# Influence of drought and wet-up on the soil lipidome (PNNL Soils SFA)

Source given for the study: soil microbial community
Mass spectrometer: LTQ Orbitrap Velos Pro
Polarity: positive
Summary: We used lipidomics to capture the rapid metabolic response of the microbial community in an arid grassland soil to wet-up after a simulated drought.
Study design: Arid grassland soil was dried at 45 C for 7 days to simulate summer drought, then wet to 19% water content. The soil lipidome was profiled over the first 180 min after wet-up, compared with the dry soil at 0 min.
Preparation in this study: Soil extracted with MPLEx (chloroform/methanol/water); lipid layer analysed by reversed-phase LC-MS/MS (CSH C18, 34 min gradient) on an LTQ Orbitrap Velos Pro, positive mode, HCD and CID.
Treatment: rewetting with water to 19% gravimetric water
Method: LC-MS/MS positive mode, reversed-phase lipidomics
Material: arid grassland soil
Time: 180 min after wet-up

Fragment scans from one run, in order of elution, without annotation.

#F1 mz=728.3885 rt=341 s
{(340.2480; 0.250) (346.1125; 0.553) (383.2298; 0.165) (389.1185; 0.208) (411.3271; 0.258) (417.1179; 0.167) (439.3002; 1.000) (459.2228; 0.314) (465.2959; 0.410) (488.2289; 0.414) (530.2589; 0.158) (536.3036; 0.575) (558.2899; 0.524) (601.2612; 0.375) (615.4477; 0.201) (629.3011; 0.742) (657.3332; 0.974) (683.4003; 0.392) (700.4373; 0.580) (709.4538; 0.180) (710.4330; 0.979) (711.4031; 0.182)}

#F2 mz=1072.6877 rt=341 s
{(592.4949; 0.031) (625.5050; 0.034) (643.4279; 0.302) (661.4293; 1.000) (679.4806; 0.035) (889.7524; 0.027) (907.7521; 0.043) (1054.6953; 0.378) (1055.4982; 0.025)}

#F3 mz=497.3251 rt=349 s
{(107.0851; 0.208) (109.1008; 0.540) (123.1165; 0.384) (133.1008; 0.462) (135.1165; 0.471) (147.0801; 0.831) (239.0911; 0.549) (289.1424; 0.226) (327.1944; 0.266) (339.1943; 0.260) (341.1740; 0.200) (343.1897; 0.406) (355.1905; 0.391) (377.2450; 0.280) (393.2412; 0.206) (395.2572; 0.483) (405.2412; 0.211) (411.2527; 0.309) (423.2523; 0.301) (461.3047; 0.642) (479.3153; 1.000) (497.3287; 0.785)}

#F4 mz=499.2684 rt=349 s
{(133.0602; 0.208) (147.0105; 0.096) (153.0477; 0.057) (171.0920; 0.024) (293.2522; 0.022) (299.1377; 0.099) (317.2267; 0.073) (335.2030; 0.530) (365.1701; 0.027) (397.2909; 0.020) (411.2276; 0.025) (413.3484; 0.030) (415.3206; 0.021) (425.2449; 0.025) (429.3261; 0.023) (431.2379; 0.081) (443.2513; 0.028) (453.3473; 0.035) (463.3100; 0.119) (481.2990; 1.000) (482.4418; 0.036)}

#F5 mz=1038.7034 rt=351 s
{(173.1290; 0.208) (201.1242; 0.151) (296.1967; 0.288) (314.2061; 0.297) (365.2085; 0.152) (379.2304; 0.152) (383.2244; 0.184) (394.2963; 0.177) (397.2440; 0.345) (412.3063; 0.253) (427.2903; 0.196) (463.3189; 0.249) (478.2997; 0.179) (481.3267; 0.514) (496.3148; 0.326) (566.4136; 0.495) (591.3858; 0.388) (594.4088; 0.256) (609.3965; 1.000) (612.4185; 0.144) (627.4045; 0.253) (861.3921; 0.139)}

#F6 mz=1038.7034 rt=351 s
{(558.3827; 0.045) (591.4395; 0.033) (609.3887; 0.337) (627.4368; 1.000) (645.5600; 0.022) (838.5651; 0.021) (889.7000; 0.033) (907.7601; 0.070) (980.8382; 0.025) (1002.8568; 0.036) (1006.8120; 0.022) (1020.7327; 0.500) (1021.7173; 0.054)}

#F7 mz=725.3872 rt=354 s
{(347.2263; 0.141) (585.4563; 0.056) (599.4117; 0.071) (601.3610; 0.046) (605.2525; 0.050) (623.4153; 0.079) (637.4263; 0.069) (639.4979; 0.057) (641.4182; 0.088) (649.5016; 0.046) (651.4508; 0.051) (653.5242; 0.042) (655.4354; 0.064) (656.5090; 0.079) (657.4346; 0.504) (667.5543; 0.068) (669.3740; 0.666) (689.4767; 0.141) (693.5483; 0.044) (706.6708; 0.300) (707.5224; 1.000) (708.5745; 0.057)}

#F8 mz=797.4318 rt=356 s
{(223.0619; 0.030) (274.1218; 0.037) (374.2845; 0.032) (384.1702; 0.039) (424.2012; 0.038) (518.3564; 0.042) (535.3360; 0.194) (536.2921; 0.062) (553.2974; 0.031) (600.4623; 0.049) (630.3907; 0.361) (646.3632; 0.076) (665.3880; 0.060) (668.4067; 0.022) (686.3151; 0.094) (751.4743; 0.060) (753.4752; 0.237) (761.4067; 0.052) (768.4571; 0.036) (769.4904; 0.040) (779.4779; 1.000) (780.4481; 0.096)}

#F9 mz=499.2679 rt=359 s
{(133.0316; 0.152) (147.0231; 0.135) (153.0267; 0.086) (171.0239; 0.056) (299.1136; 0.096) (317.1150; 0.095) (335.1424; 0.751) (365.1151; 0.026) (399.6795; 0.024) (431.1988; 0.067) (453.3063; 0.034) (463.2859; 0.075) (481.2626; 1.000)}

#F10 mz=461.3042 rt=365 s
{(307.1960; 0.049) (325.1672; 0.044) (327.1561; 0.059) (335.2051; 0.087) (337.1401; 0.105) (339.1429; 0.088) (351.1722; 0.707) (353.1779; 0.078) (359.2143; 0.072) (365.2910; 0.058) (377.2278; 0.237) (379.2334; 0.051) (387.2000; 0.040) (391.2161; 0.100) (393.2422; 0.083) (401.3360; 0.039) (405.2128; 0.281) (415.2792; 0.041) (419.2660; 0.274) (425.2533; 0.143) (433.2779; 0.163) (443.2661; 1.000)}

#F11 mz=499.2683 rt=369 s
{(147.0235; 0.143) (153.0367; 0.111) (171.0691; 0.072) (299.2078; 0.125) (317.1759; 0.132) (335.1803; 0.987) (463.2977; 0.037) (481.2696; 1.000)}

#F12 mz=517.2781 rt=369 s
{(291.2703; 0.023) (335.3192; 0.035) (353.1553; 0.158) (377.3443; 0.066) (391.3390; 0.021) (405.3055; 0.020) (415.3556; 0.056) (429.2643; 0.045) (431.2187; 0.028) (433.2941; 0.048) (447.2578; 0.029) (449.3272; 0.106) (459.2862; 0.054) (461.2629; 0.170) (463.3566; 0.037) (471.4788; 0.021) (472.3556; 0.025) (473.4678; 0.034) (481.3763; 0.139) (485.3675; 0.023) (499.3082; 1.000) (500.3101; 0.178)}

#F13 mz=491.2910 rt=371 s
{(417.2085; 0.248) (419.2701; 0.033) (435.1888; 0.205) (473.2387; 1.000)}

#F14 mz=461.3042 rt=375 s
{(307.2110; 0.054) (325.2620; 0.062) (327.2352; 0.047) (335.2386; 0.095) (337.2090; 0.124) (339.1766; 0.130) (341.2182; 0.047) (351.1808; 0.913) (353.1961; 0.107) (359.2234; 0.064) (375.1921; 0.056) (377.2599; 0.256) (391.3076; 0.122) (393.2417; 0.079) (405.2322; 0.361) (415.1897; 0.043) (419.2877; 0.287) (425.2737; 0.127) (433.3291; 0.194) (443.2679; 1.000) (444.3434; 0.045) (461.3100; 0.145)}

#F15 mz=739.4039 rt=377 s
{(221.0084; 0.026) (277.0189; 0.027) (305.1311; 0.054) (361.1609; 0.273) (581.3759; 0.030) (599.3204; 0.146) (615.3484; 0.048) (637.4597; 0.083) (653.3429; 0.041) (655.3497; 0.078) (664.6496; 0.092) (665.4109; 0.039) (669.4834; 0.030) (670.4444; 0.059) (671.3568; 0.717) (677.4437; 0.035) (681.5533; 0.039) (683.3339; 1.000) (703.4724; 0.090) (720.6329; 0.152) (721.4219; 0.666) (722.4099; 0.030)}

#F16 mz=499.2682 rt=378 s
{(123.0371; 0.031) (147.0150; 0.190) (153.0286; 0.156) (171.0717; 0.092) (299.1314; 0.156) (317.1155; 0.188) (335.1519; 0.885) (481.2769; 1.000)}

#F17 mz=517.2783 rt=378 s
{(305.2198; 0.021) (335.2786; 0.031) (353.1698; 0.105) (377.1985; 0.074) (393.1483; 0.043) (415.2919; 0.039) (429.3038; 0.053) (431.2876; 0.025) (433.3291; 0.024) (443.4604; 0.027) (447.1786; 0.059) (449.3223; 0.151) (459.3750; 0.021) (461.2451; 0.187) (463.4116; 0.031) (465.3364; 0.050) (471.4069; 0.020) (481.3944; 0.151) (483.3518; 0.030) (485.3454; 0.028) (499.3029; 1.000) (500.4167; 0.059)}

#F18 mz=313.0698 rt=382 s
{(137.1453; 0.091) (169.2059; 0.051) (183.1500; 0.067) (187.0914; 0.061) (193.0868; 0.296) (199.1100; 0.086) (229.1658; 0.089) (239.2362; 0.150) (243.1889; 0.066) (253.1669; 0.265) (257.1854; 0.201) (263.2857; 0.083) (267.2958; 0.085) (271.1637; 0.113) (276.3196; 0.101) (277.2031; 0.086) (280.3454; 0.088) (281.2297; 0.272) (285.1807; 0.276) (294.1988; 0.391) (295.2150; 1.000) (296.2925; 0.110)}

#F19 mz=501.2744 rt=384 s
{(111.0800; 0.021) (123.0801; 0.097) (124.0835; 0.056) (147.0801; 1.000) (148.0835; 0.697) (149.0867; 0.150) (153.0908; 0.062) (154.0940; 0.042) (171.1009; 0.026)}

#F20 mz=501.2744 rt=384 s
{(147.1030; 0.102) (147.9962; 0.067) (149.0487; 0.029) (153.0064; 0.070) (154.0229; 0.053) (171.0224; 0.035) (172.0717; 0.038) (299.1489; 0.027) (300.1795; 0.032) (301.1265; 0.045) (317.1007; 0.034) (318.1400; 0.063) (319.1444; 0.071) (335.1607; 0.084) (336.1487; 0.229) (337.1236; 0.284) (371.3090; 0.027) (433.2721; 0.039) (447.2789; 0.039) (455.3729; 0.053) (465.3445; 0.115) (483.2551; 1.000)}

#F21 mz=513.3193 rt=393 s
{(113.0593; 0.211) (133.1010; 0.178) (135.1166; 0.284) (147.0800; 0.659) (251.0909; 1.000) (277.1425; 0.362) (287.1269; 0.229) (289.1423; 0.174) (293.1367; 0.180) (305.1368; 0.367) (307.1515; 0.181) (341.1741; 0.180) (355.1907; 0.182) (359.1840; 0.194) (393.2404; 0.326) (411.2520; 0.322) (421.2357; 0.206) (427.2460; 0.252) (459.2885; 0.207) (477.2991; 0.571) (495.3106; 0.564) (513.3154; 0.594)}

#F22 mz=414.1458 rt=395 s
{(288.0826; 0.044) (289.1173; 0.088) (290.0713; 0.109) (327.2516; 0.043) (329.2342; 0.061) (330.1933; 0.044) (339.1723; 0.083) (343.1761; 0.078) (344.1525; 0.068) (345.1660; 0.082) (346.1715; 0.114) (357.1214; 0.177) (358.1097; 0.419) (367.3167; 0.069) (369.2253; 0.056) (370.2378; 0.069) (377.3450; 0.041) (382.2322; 0.042) (386.2310; 0.063) (395.2673; 1.000) (396.2299; 0.758) (397.2308; 0.171)}

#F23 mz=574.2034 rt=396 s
{(274.2176; 0.081) (291.1651; 0.085) (311.1312; 0.079) (369.2173; 0.124) (485.2510; 0.105) (489.2681; 0.094) (501.4499; 0.114) (502.5204; 0.069) (505.2946; 0.150) (515.3246; 0.533) (516.3313; 0.345) (517.2754; 0.101) (529.3737; 0.100) (537.3488; 0.101) (538.3961; 0.124) (539.3778; 0.085) (545.3876; 0.075) (546.2595; 0.171) (547.3023; 0.085) (555.4078; 1.000) (556.3735; 0.864) (557.3166; 0.183)}

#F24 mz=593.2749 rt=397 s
{(373.1628; 0.050) (401.1959; 0.045) (455.3250; 0.041) (457.2209; 0.088) (469.2545; 0.050) (491.1198; 0.045) (509.4199; 0.056) (521.3521; 0.047) (523.2498; 0.059) (524.3718; 0.040) (525.3393; 0.240) (533.3336; 0.129) (534.3884; 0.043) (535.3624; 0.039) (537.4493; 0.072) (547.4315; 0.036) (549.3781; 0.051) (557.4677; 0.120) (565.4987; 0.043) (574.6173; 0.268) (575.4385; 1.000) (576.4543; 0.165)}

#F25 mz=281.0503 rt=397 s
{(125.0672; 0.023) (149.1979; 0.021) (163.1400; 0.027) (165.1308; 0.024) (171.0158; 0.032) (193.0762; 0.024) (205.1268; 0.021) (225.1195; 0.069) (235.1183; 0.042) (245.2367; 0.273) (246.2421; 0.087) (253.2771; 0.021) (263.1370; 1.000) (264.2029; 0.189)}

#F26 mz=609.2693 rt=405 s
{(473.3757; 0.042) (485.2921; 0.034) (507.4074; 0.042) (523.3766; 0.069) (525.4322; 0.055) (536.2897; 0.035) (537.4005; 0.034) (539.4955; 0.035) (540.4265; 0.068) (541.3871; 0.177) (549.3752; 0.069) (550.3445; 0.058) (551.4218; 0.062) (553.4543; 0.075) (563.4755; 0.033) (565.3820; 0.070) (573.4075; 0.130) (577.4295; 0.041) (590.5330; 0.295) (591.4506; 1.000) (592.4272; 0.086) (600.6284; 0.038)}

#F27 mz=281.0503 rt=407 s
{(142.0954; 0.021) (156.1662; 0.020) (163.0453; 0.030) (165.1839; 0.035) (179.1816; 0.035) (221.1882; 0.037) (225.1317; 0.040) (245.1662; 0.386) (246.1722; 0.176) (262.1566; 0.039) (263.1967; 1.000) (264.1909; 0.442)}

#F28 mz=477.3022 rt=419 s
{(133.1014; 0.044) (135.1170; 0.024) (307.1095; 0.050) (308.1124; 0.173) (309.1146; 0.157) (323.2331; 0.023) (337.1708; 0.020) (341.1719; 0.042) (357.2058; 0.025) (363.1721; 0.114) (364.1742; 0.631) (365.1773; 1.000) (391.2276; 0.028) (393.2414; 0.058) (407.2241; 0.022) (409.2338; 0.039) (420.2383; 0.067) (421.2393; 0.263) (435.2511; 0.021) (459.2888; 0.135) (459.3837; 0.021) (477.3007; 0.938)}

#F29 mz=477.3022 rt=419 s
{(364.2045; 0.057) (365.1695; 0.090) (393.2638; 0.023) (409.3040; 0.022) (419.2734; 0.048) (420.2915; 0.341) (421.2441; 1.000) (441.3628; 0.026) (459.3194; 0.186)}

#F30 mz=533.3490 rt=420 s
{(339.1737; 0.028) (397.1776; 0.050) (399.2431; 0.031) (407.3310; 0.039) (409.2433; 0.079) (421.1221; 0.031) (431.2315; 0.059) (437.3404; 0.029) (445.3811; 0.054) (447.3937; 0.032) (449.2511; 0.034) (463.3303; 0.046) (465.2710; 0.287) (475.2777; 0.031) (477.2263; 0.487) (479.3539; 0.027) (487.3386; 0.037) (491.2686; 0.031) (497.3633; 0.139) (505.4103; 0.042) (515.2510; 1.000) (516.1851; 0.053)}
